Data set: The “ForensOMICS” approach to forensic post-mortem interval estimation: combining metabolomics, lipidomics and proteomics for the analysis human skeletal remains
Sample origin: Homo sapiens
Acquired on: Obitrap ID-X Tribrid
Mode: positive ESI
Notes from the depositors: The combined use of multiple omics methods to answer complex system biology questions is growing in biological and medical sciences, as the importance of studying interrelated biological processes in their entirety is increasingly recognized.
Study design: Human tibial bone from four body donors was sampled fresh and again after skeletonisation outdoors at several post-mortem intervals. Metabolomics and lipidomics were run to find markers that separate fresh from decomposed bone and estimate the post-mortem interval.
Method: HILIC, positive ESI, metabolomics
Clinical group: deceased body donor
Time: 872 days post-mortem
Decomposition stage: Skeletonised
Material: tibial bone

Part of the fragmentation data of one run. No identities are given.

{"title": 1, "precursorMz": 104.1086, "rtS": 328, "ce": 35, "peaks": [[58.0649, 17], [59.0727, 4], [60.0805, 58], [104.1066, 100]]}

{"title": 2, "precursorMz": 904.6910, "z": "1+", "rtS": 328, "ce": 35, "peaks": [[106.0007, 42], [107.1423, 35], [128.8824, 50], [130.0271, 46], [131.1216, 55], [133.0853, 100], [143.8972, 45], [150.8610, 44], [158.0231, 55], [186.8523, 61], [244.7772, 55], [375.7501, 63], [427.0083, 69]]}

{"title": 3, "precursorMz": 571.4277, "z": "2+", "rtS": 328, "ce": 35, "peaks": [[117.0904, 8], [121.9848, 8], [128.9460, 7], [131.0699, 13], [133.0854, 61], [137.3880, 8], [138.2016, 8], [166.6314, 10], [173.4540, 41], [173.4634, 100], [177.1116, 27], [182.2909, 10], [221.1369, 27], [222.5927, 12], [238.7754, 11], [317.7659, 12], [396.4694, 14], [495.4889, 12], [595.4591, 12], [602.1072, 11], [617.4588, 12], [772.1913, 11]]}

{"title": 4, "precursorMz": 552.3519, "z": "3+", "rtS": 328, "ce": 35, "peaks": [[154.8603, 7], [164.4461, 8], [173.4589, 100], [177.1114, 18], [219.4850, 6], [221.1375, 16], [243.1507, 12], [281.1298, 7], [283.1758, 9], [327.7111, 6], [333.2615, 7], [338.2751, 7], [441.1348, 7], [535.4561, 40], [645.8067, 7], [930.6519, 9]]}

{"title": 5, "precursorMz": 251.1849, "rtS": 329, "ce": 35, "peaks": [[59.0489, 100], [68.6568, 21], [75.4821, 22], [81.4755, 22], [88.3763, 19], [93.7490, 24], [96.2034, 21], [98.3340, 20], [98.9838, 98], [132.5999, 19], [147.3386, 29], [147.3471, 39], [147.3573, 34], [147.3673, 37], [147.3754, 25], [169.0600, 22], [173.4622, 41], [180.5590, 21]]}

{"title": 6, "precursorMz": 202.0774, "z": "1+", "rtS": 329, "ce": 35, "peaks": [[60.8992, 3], [113.8974, 3], [202.0771, 100]]}

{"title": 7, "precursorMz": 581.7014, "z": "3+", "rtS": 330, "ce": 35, "peaks": [[164.8305, 7], [173.4590, 100], [177.1116, 11], [215.8898, 7], [249.4726, 8], [399.4961, 8], [475.1255, 10], [537.5367, 10], [574.7885, 9], [618.4232, 9], [975.7133, 10], [1137.6664, 10], [1294.1267, 10]]}

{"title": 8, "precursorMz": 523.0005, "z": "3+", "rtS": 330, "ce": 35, "peaks": [[133.0853, 58], [133.0904, 13], [141.6435, 12], [166.3591, 13], [169.6395, 14], [173.4584, 100], [177.1115, 37], [197.8838, 12], [199.1247, 30], [221.1377, 24], [224.9522, 16], [660.8099, 18], [870.8948, 16], [907.4698, 16], [974.4431, 16], [1115.6401, 17], [1477.7540, 20]]}

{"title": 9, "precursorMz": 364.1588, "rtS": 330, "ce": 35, "peaks": [[64.5908, 8], [75.4576, 9], [101.6473, 7], [105.1206, 8], [121.2979, 8], [155.4786, 8], [173.4594, 69], [237.6707, 10], [248.3897, 8], [364.1587, 100]]}

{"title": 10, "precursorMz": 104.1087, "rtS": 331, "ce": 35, "peaks": [[58.0649, 10], [59.0727, 3], [60.0805, 48], [104.1066, 100]]}

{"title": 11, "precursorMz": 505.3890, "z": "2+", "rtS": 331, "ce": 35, "peaks": [[123.2507, 13], [133.0854, 89], [136.7834, 12], [148.5388, 13], [159.8924, 13], [161.0499, 16], [167.0810, 15], [173.4545, 46], [173.4633, 100], [177.1115, 54], [199.1252, 30], [199.6502, 15], [201.7253, 14], [211.7892, 14], [221.1379, 21], [264.4141, 18], [280.7124, 16], [317.6472, 17], [362.2218, 59], [500.8996, 18]]}

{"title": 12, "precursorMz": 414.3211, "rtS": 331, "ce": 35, "peaks": [[71.8899, 68], [106.8472, 70], [271.1538, 100], [392.4830, 75]]}

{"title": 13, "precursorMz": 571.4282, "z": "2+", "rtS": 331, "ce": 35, "peaks": [[110.5871, 11], [117.0903, 12], [121.1649, 12], [133.0854, 100], [134.0887, 15], [142.5125, 13], [173.4620, 71], [175.5487, 14], [177.1115, 40], [198.3539, 15], [221.1387, 18], [272.0010, 16], [418.3303, 19], [493.7428, 20], [542.5712, 19], [563.4152, 22], [628.9893, 18], [635.3865, 20], [768.4638, 21]]}

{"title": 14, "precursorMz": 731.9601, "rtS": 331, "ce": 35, "peaks": [[87.0441, 23], [88.0794, 18], [89.0600, 100], [103.8881, 17], [133.0865, 65], [172.8651, 15], [177.1125, 24], [215.7985, 17], [242.0693, 15], [285.1290, 16], [308.8029, 15], [401.6620, 19], [406.2375, 16], [730.0235, 20]]}

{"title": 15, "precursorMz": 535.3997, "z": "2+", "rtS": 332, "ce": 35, "peaks": [[103.8074, 19], [104.7906, 20], [106.7142, 23], [111.0621, 33], [112.3529, 22], [115.8195, 22], [127.8449, 27], [133.0854, 100], [146.8679, 31], [147.3462, 49], [147.3557, 52], [147.3658, 61], [147.3749, 53], [154.9168, 37], [173.4613, 59], [231.9622, 31], [232.3076, 32], [290.8001, 33], [336.8034, 33], [352.8554, 39], [397.0427, 39]]}

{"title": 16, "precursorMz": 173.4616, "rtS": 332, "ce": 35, "peaks": [[57.0697, 44], [68.9011, 28], [72.0805, 100], [72.9413, 27], [156.1375, 79]]}

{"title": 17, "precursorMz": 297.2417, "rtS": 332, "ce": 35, "peaks": [[61.0729, 60], [70.0649, 100], [81.0697, 78], [118.0296, 69], [137.1455, 73]]}

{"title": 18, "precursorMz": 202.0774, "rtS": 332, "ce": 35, "peaks": [[80.9621, 3], [87.0145, 3], [156.8837, 3], [191.9485, 4], [202.0772, 100]]}

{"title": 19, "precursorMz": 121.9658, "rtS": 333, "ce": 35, "peaks": [[59.9228, 57], [73.0348, 60], [80.0492, 100], [93.0568, 64], [94.0647, 95], [96.0521, 62]]}

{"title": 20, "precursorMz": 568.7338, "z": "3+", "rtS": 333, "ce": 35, "peaks": [[147.3382, 62], [147.3455, 71], [147.3550, 69], [147.3629, 100], [147.3709, 74], [147.3964, 39], [169.2803, 34], [172.3273, 34], [173.4554, 40], [173.4624, 59], [175.5748, 33], [177.1115, 65], [180.8723, 33], [203.6586, 40], [218.6933, 41], [221.1374, 53], [222.3777, 41], [230.4526, 38], [245.8173, 42], [273.4884, 42], [319.3641, 41], [399.6149, 49], [412.3633, 38], [495.9936, 41], [522.8149, 50], [551.4503, 79], [632.0938, 46], [1022.9474, 43]]}

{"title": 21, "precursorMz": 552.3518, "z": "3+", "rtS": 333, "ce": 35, "peaks": [[149.5149, 16], [171.0196, 15], [173.4626, 100], [175.2044, 15], [177.1116, 50], [180.7591, 18], [190.2861, 17], [213.2476, 16], [221.1383, 30], [229.8005, 17], [235.8489, 18], [353.2149, 17], [360.5427, 18], [375.6121, 18], [419.5305, 19], [535.4544, 76], [673.0009, 20], [683.0806, 19], [1177.2542, 22]]}

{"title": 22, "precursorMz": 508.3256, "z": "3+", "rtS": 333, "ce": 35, "peaks": [[132.3734, 18], [133.0855, 97], [133.4357, 19], [134.2545, 17], [140.6848, 21], [166.1276, 18], [168.9024, 19], [173.4552, 98], [173.4649, 71], [177.1116, 51], [221.1379, 33], [293.6022, 21], [296.4352, 24], [304.7542, 22], [306.4791, 24], [312.2986, 26], [439.7209, 23], [491.4303, 100], [564.3272, 27], [672.7186, 28], [851.6428, 29], [878.9626, 29], [1220.0226, 27], [1375.5074, 29]]}

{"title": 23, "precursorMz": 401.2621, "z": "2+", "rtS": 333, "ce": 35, "peaks": [[88.1231, 23], [89.5710, 23], [93.0163, 23], [98.7704, 23], [98.8057, 27], [107.1885, 30], [110.0155, 41], [115.9689, 28], [123.4069, 32], [128.0233, 35], [133.0854, 36], [145.7999, 40], [147.3325, 57], [147.3418, 56], [147.3521, 95], [147.3623, 61], [147.3712, 61], [147.3823, 39], [173.4611, 100], [178.2850, 41], [179.6886, 38], [309.2168, 50], [756.1792, 52]]}

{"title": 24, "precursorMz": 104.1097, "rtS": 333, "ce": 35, "peaks": [[58.0649, 13], [59.0727, 3], [60.0805, 48], [104.1066, 100]]}

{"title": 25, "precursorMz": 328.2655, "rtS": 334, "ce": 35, "peaks": [[62.0161, 27], [74.8994, 26], [75.0258, 86], [89.0594, 40], [93.0363, 100], [98.9838, 95], [114.1078, 29], [117.0726, 63], [222.9765, 26], [255.1566, 27]]}

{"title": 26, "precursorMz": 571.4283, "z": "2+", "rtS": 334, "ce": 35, "peaks": [[117.0903, 9], [119.0860, 7], [122.0938, 8], [123.7754, 9], [131.5782, 10], [132.1035, 9], [133.0854, 72], [152.7466, 7], [173.4532, 18], [173.4624, 100], [177.1117, 32], [221.1376, 14], [247.1583, 9], [348.3621, 10], [374.1349, 10], [468.2295, 12], [651.9500, 12], [724.4336, 11], [820.3675, 12], [862.9775, 11], [915.4464, 12], [948.5796, 12]]}

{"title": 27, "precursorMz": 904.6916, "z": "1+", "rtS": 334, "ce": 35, "peaks": [[121.9972, 52], [133.0854, 100], [184.1824, 79], [202.2493, 80], [224.9165, 74], [257.1378, 70], [281.1978, 72], [351.1077, 78], [526.4122, 83], [556.7005, 97]]}

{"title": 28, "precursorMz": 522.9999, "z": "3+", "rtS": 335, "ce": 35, "peaks": [[133.0854, 29], [137.0569, 6], [173.4608, 100], [177.1118, 19], [198.4817, 7], [221.1381, 11], [224.0670, 9], [227.0003, 8], [297.9419, 7], [299.7371, 8], [326.4460, 8], [370.8580, 9], [448.8184, 8], [475.3014, 9], [778.0549, 9], [863.8348, 9], [956.9197, 9], [1329.7893, 9], [1338.9115, 12]]}

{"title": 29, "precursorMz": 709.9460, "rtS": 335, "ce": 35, "peaks": [[87.0443, 21], [89.0600, 100], [102.0677, 13], [104.1410, 10], [106.0999, 10], [112.9452, 12], [121.0759, 12], [133.0865, 80], [177.1126, 25], [178.1211, 11], [252.0759, 11], [258.7690, 11], [271.9134, 10], [384.1466, 13], [440.2067, 13], [496.2731, 12], [608.3981, 18], [656.5007, 11], [664.4594, 30]]}

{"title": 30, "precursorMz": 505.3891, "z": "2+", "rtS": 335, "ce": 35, "peaks": [[102.0671, 11], [129.3716, 11], [133.0854, 66], [138.6292, 8], [145.6693, 9], [148.5187, 9], [169.3452, 10], [173.4604, 100], [177.1117, 27], [177.3480, 10], [199.1249, 12], [204.5344, 11], [215.3393, 9], [220.2253, 9], [221.1377, 13], [243.5887, 10], [249.9036, 12], [279.8280, 11], [283.1755, 13], [362.2221, 14], [380.6215, 11], [410.9100, 10], [524.7726, 12], [547.3313, 22], [548.3316, 15], [566.2022, 11], [721.2705, 12], [849.1166, 13]]}
